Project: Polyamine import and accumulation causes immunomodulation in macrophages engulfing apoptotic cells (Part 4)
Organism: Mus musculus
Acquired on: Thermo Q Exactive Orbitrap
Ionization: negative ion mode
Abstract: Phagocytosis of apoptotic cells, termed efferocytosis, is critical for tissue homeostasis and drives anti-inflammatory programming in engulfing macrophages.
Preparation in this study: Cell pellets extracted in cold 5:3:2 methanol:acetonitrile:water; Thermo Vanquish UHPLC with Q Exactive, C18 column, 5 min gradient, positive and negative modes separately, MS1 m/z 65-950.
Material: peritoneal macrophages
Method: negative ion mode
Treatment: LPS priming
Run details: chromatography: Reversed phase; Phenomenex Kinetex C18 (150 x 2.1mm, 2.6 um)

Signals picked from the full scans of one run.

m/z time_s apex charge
336.929 55 2.9e4 -
250.955 55 2.8e4 -
129.974 55 2.7e4 -
170.943 55 2.6e4 -
386.930 55 2.6e4 -
542.891 55 2.5e4 -
372.914 55 2.5e4 -
168.951 55 2.5e4 -
100.963 55 2.5e4 -
252.947 55 2.1e4 -
478.878 55 2.0e4 -
474.904 55 1.9e4 -
358.911 55 1.9e4 -
320.934 55 1.8e4 -
568.868 55 1.8e4 -
574.860 55 1.8e4 -
626.875 55 1.8e4 -
406.917 55 1.7e4 -
426.898 55 1.6e4 -
664.852 55 1.6e4 -
83.000 55 1.6e4 -
93.990 55 1.6e4 -
494.886 55 1.5e4 -
544.850 55 1.5e4 -
338.929 55 1.5e4 -
424.906 55 1.5e4 -
182.967 55 1.4e4 -
476.863 55 1.4e4 -
356.920 55 1.4e4 -
235.984 55 1.1e4 -
196.946 55 1.0e4 -
234.923 55 9.4e4 -
254.926 55 9.3e4 -
394.917 55 7.2e4 -
229.018 55 6.4e4 -
302.911 55 5.6e4 -
392.901 55 4.5e4 -
304.927 55 4.2e4 -
460.888 55 3.9e4 -
528.876 55 3.2e4 -
264.934 55 2.5e4 -
412.883 55 2.5e4 -
506.873 55 2.4e4 -
410.891 55 2.2e4 -
230.947 55 2.2e4 -
500.881 55 1.8e4 -
290.949 55 1.7e4 -
272.900 55 1.7e4 -
546.866 55 1.6e4 -
270.900 55 1.4e4 -
240.928 55 1.2e4 -
518.847 55 9.4e3 -
326.929 56 1.2e5 -
344.895 56 3.8e4 -
274.916 56 3.2e4 -
342.903 56 3.0e4 -
292.939 56 1.9e4 -
480.870 56 1.9e4 -
384.888 56 1.5e4 -
432.894 56 1.3e4 -
520.863 56 9.7e3 -
224.894 56 9.4e3 -
324.914 56 6.3e4 -
276.908 56 5.6e4 -
238.931 56 3.3e4 -
332.922 56 2.4e4 -
340.888 56 1.8e4 -
408.875 56 1.7e4 -
292.882 56 1.6e4 -
244.897 56 1.5e4 -
452.876 56 1.5e4 -
187.991 56 1.4e4 -
382.873 56 1.3e4 -
183.026 56 1.2e4 -
104.952 57 1.1e5 -
150.961 57 3.1e4 -
232.944 57 5.3e4 -
176.983 57 3.9e4 -
278.924 57 3.6e4 -
206.928 57 3.4e4 -
248.913 57 2.6e4 -
118.950 57 2.5e4 -
144.974 57 1.2e4 -
314.885 57 1.1e4 -
300.931 57 1.1e4 -
116.932 57 9.4e3 -
112.050 57 8.7e3 -
224.952 57 8.1e3 -
322.913 58 4.5e4 -
210.936 58 2.3e4 -
290.924 58 2.0e4 -
287.940 58 1.5e4 -
204.970 58 3.7e4 -
100.998 58 1.7e4 -
156.964 58 8.7e3 -
184.915 59 2.9e4 -
296.919 59 2.5e4 -
306.918 59 2.0e4 -
222.936 59 1.2e4 -
85.992 59 1.0e4 -
208.920 59 7.1e4 -
256.926 59 5.7e4 -
186.938 59 5.0e4 -
154.927 59 3.0e4 -
316.900 59 2.2e4 -
219.952 59 2.2e4 -
226.931 59 2.1e4 -
346.911 59 2.1e4 -
364.906 59 1.9e4 -
390.901 59 1.5e4 -
144.945 59 1.4e4 -
278.905 59 1.3e4 -
186.112 59 1.2e4 -
346.893 59 1.2e4 -
176.935 59 1.0e4 -
116.932 59 1.0e4 -
246.890 59 9.3e3 -
142.948 59 3.3e4 -
92.926 59 2.3e4 -
153.980 59 1.2e4 -
286.890 59 9.5e3 -
137.054 59 7.4e3 -
76.957 60 1.8e4 -
94.924 60 1.6e4 -
210.917 61 2.5e4 -
244.874 61 1.0e4 -
343.994 61 9.9e3 -
362.891 61 8.4e3 -
318.897 62 9.6e3 -
124.058 62 7.8e3 -
118.925 63 4.6e4 -
168.972 63 2.9e4 -
145.051 63 1.8e4 -
116.931 63 1.1e4 -
164.963 63 1.0e4 -
244.971 63 8.9e3 -
136.961 63 1.1e4 -
74.960 64 4.8e4 -
152.938 64 1.6e4 -
140.979 64 9.0e3 -
142.086 64 8.5e3 -
116.078 64 8.2e3 -
182.922 65 1.5e4 -
156.924 65 1.0e4 -
224.915 65 8.9e3 -
185.081 65 7.1e3 -
162.959 66 8.1e4 -
118.925 66 5.4e4 -
159.893 66 4.4e4 -
180.925 66 3.8e4 -
184.949 66 3.6e4 -
112.988 66 2.9e4 -
161.893 66 2.9e4 -
230.955 66 1.9e4 -
274.885 66 1.8e4 -
163.966 66 1.1e4 -
164.977 66 1.0e4 -
270.942 66 9.4e3 -
158.006 66 8.6e3 -
130.013 66 8.1e3 -
198.891 66 7.2e3 -
96.976 66 6.9e3 -
206.897 66 4.2e4 -
164.894 66 2.9e4 -
246.897 66 1.0e4 -
342.872 66 8.7e3 -
124.058 67 8.1e3 -
136.039 67 7.6e3 -
85.984 67 6.6e3 -
138.018 68 1.4e4 -
158.943 68 1.4e4 -
100.984 68 1.1e5 -
118.925 68 5.1e4 -
158.892 68 2.7e4 -
127.005 68 1.5e4 -
201.025 68 8.1e3 -
156.029 68 7.9e3 -
244.971 68 7.3e3 -
96.027 68 7.1e3 -
137.046 69 1.1e4 -
103.017 70 8.9e3 -
109.998 70 8.6e3 -
314.968 70 6.8e3 -
108.027 70 6.7e3 -
178.941 70 6.2e3 -
116.931 71 1.3e4 -
283.264 71 8.6e3 -
252.937 71 7.1e3 -
102.026 71 6.8e3 -
108.019 73 1.2e5 -
134.972 73 7.0e4 -
160.891 73 4.6e4 -
156.920 73 3.3e4 -
228.931 73 3.2e4 -
178.902 73 1.7e4 -
164.070 73 1.2e4 -
166.956 73 1.1e4 -
130.013 73 1.0e4 -
204.912 73 8.3e3 -
199.169 73 7.3e3 -
235.973 73 6.8e3 -
206.942 73 5.9e3 -
162.892 73 6.8e4 -
73.015 73 5.3e4 -
156.894 73 4.3e4 -
188.938 73 2.5e4 -
182.988 73 2.2e4 -
101.979 73 9.9e3 -
178.962 73 5.3e3 -
129.969 74 9.7e3 -
169.011 74 6.2e3 -
118.991 74 5.1e3 -
101.974 74 7.6e3 -
212.932 74 6.7e3 -
126.038 74 6.6e3 -
88.047 76 6.7e3 -
102.026 76 6.1e3 -
154.989 76 5.9e3 -
156.954 77 1.2e4 -
127.005 77 1.2e4 -
161.011 77 6.6e3 -
108.027 77 6.4e3 -
95.979 77 1.5e4 -
118.941 77 1.4e4 -
76.011 77 8.2e3 -
343.994 77 7.2e3 -
159.101 77 6.5e3 -
184.076 77 5.9e3 -
138.909 78 1.2e4 -
174.886 78 9.4e3 -
117.037 78 5.7e3 -
83.995 78 5.2e3 -
178.933 78 5.1e3 -
143.034 79 8.4e3 -
138.018 79 1.4e4 -
196.868 79 6.4e3 -
151.039 79 6.4e3 -
165.040 80 6.6e3 -
197.962 80 6.2e3 -
178.941 80 5.4e3 -
186.112 80 2.5e4 -
129.018 80 9.2e3 -
84.950 80 9.0e3 -
145.050 81 1.3e4 -
137.045 81 6.7e3 -
116.923 82 1.2e4 -
132.019 82 6.2e3 -
145.050 82 1.4e4 -
138.018 83 1.2e4 -
103.010 83 1.0e4 -
125.059 83 7.1e3 -
148.039 83 6.1e3 -
134.023 83 5.9e3 -
155.943 83 5.0e3 -
112.989 84 1.4e4 -
157.050 84 7.8e3 -
109.022 84 6.0e3 -
137.045 84 6.5e3 -
178.962 84 5.7e3 -
115.000 85 1.4e4 -
96.976 85 8.6e3 -
130.094 85 7.0e3 -
154.989 85 6.7e3 -
149.023 85 5.2e3 -
102.063 85 7.6e3 -
145.024 85 6.5e3 -
197.962 85 6.3e3 -
191.056 85 5.9e3 -
108.027 85 5.6e3 -
137.071 85 5.6e3 -
144.073 85 5.2e3 -
112.022 85 4.7e3 -
105.029 85 4.6e3 -
85.984 86 6.8e3 -
118.991 86 6.3e3 -
150.997 86 5.2e3 -
220.913 86 4.7e3 -
149.034 86 6.4e3 -
126.996 88 4.2e3 -
122.966 88 1.6e4 -
86.006 88 6.7e3 -
151.039 88 6.0e3 -
118.968 88 5.8e3 -
135.970 88 5.8e3 -
119.060 88 5.2e3 -
96.959 89 6.6e4 -
76.968 89 1.4e4 -
195.905 89 7.6e3 -
167.045 89 5.6e3 -
153.054 89 5.4e3 -
78.984 89 5.2e3 -
138.018 90 1.2e4 -
158.938 90 7.6e3 -
137.045 90 7.4e3 -
135.893 91 2.9e4 -
115.002 91 7.1e3 -
184.967 91 5.4e3 -
126.066 91 5.3e3 -
116.979 91 5.2e3 -
161.011 91 4.8e3 -
119.945 92 9.3e3 -
98.965 92 7.3e3 -
155.943 92 4.0e3 -
132.899 92 1.3e4 -
138.018 92 1.3e4 -
137.890 92 1.0e4 -
116.985 92 6.5e3 -
180.040 92 5.7e3 -
191.056 92 5.1e3 -
136.890 93 8.2e4 -
164.082 93 6.3e3 -
152.082 93 5.6e3 -
343.994 93 5.2e3 -
150.888 95 6.7e3 -
109.022 95 6.5e3 -
150.997 95 5.2e3 -
194.905 95 3.9e4 -
172.957 95 2.1e4 -
90.970 95 1.9e4 -
138.018 95 1.4e4 -
145.050 95 1.4e4 -
227.201 95 8.0e3 -
200.968 95 6.0e3 -
165.040 95 5.6e3 -
178.962 95 5.4e3 -
132.922 96 2.3e4 -
132.980 96 2.2e4 -
103.002 96 1.5e4 -
103.017 96 9.6e3 -
252.925 96 8.2e3 -
108.936 96 6.1e3 -
146.964 96 2.7e4 -
85.998 96 1.3e4 -
235.973 96 1.2e4 -
149.034 96 6.7e3 -
174.985 96 4.9e3 -
118.965 97 9.8e4 -
99.924 97 1.6e4 -
190.928 97 8.1e3 -
154.025 97 7.0e3 -
216.853 97 6.5e3 -
173.117 97 5.8e3 -
132.029 97 1.7e4 -
118.013 97 1.2e4 -
196.943 97 8.3e3 -
155.943 97 5.0e3 -
114.037 98 1.2e4 -
174.991 99 3.6e4 -
144.998 99 1.4e4 -
186.953 99 1.4e4 -
155.960 99 8.1e3 -
90.932 99 6.6e3 -
72.992 99 1.4e5 -
160.976 99 1.1e5 -
136.931 99 1.6e4 -
206.943 99 1.3e4 -
224.938 99 1.0e4 -
197.962 99 9.0e3 -
97.028 99 7.3e3 -
208.960 99 7.3e3 -
90.018 100 5.3e4 -
214.948 100 4.7e4 -
130.982 100 2.6e4 -
106.013 100 1.7e4 -
178.942 100 1.3e4 -
166.923 100 1.0e4 -
129.037 100 9.4e3 -
75.027 100 8.9e3 -
189.006 100 8.3e3 -
105.029 100 7.2e3 -
176.959 100 7.0e3 -
236.971 100 6.9e3 -
149.936 100 6.5e3 -
138.928 100 6.0e3 -
153.054 100 5.6e3 -
159.938 100 5.3e3 -
73.039 100 2.4e4 -
228.964 100 2.3e4 -
131.033 100 1.7e4 -
142.024 100 1.5e4 -
220.959 100 1.2e4 -
207.941 100 8.3e3 -
206.979 100 7.8e3 -
175.963 100 7.4e3 -
102.026 100 7.3e3 -
102.029 100 6.9e3 -
192.964 101 1.2e4 -
242.979 101 8.9e3 -
163.951 101 8.8e3 -
212.932 101 8.4e3 -
173.994 101 8.2e3 -
189.966 101 7.7e3 -
158.006 101 6.6e3 -
101.982 101 6.3e3 -
76.986 101 1.4e5 -
99.027 101 1.9e4 -
296.951 101 1.7e4 -
159.978 101 9.1e3 -
112.026 101 8.1e3 -
282.936 102 3.2e4 -
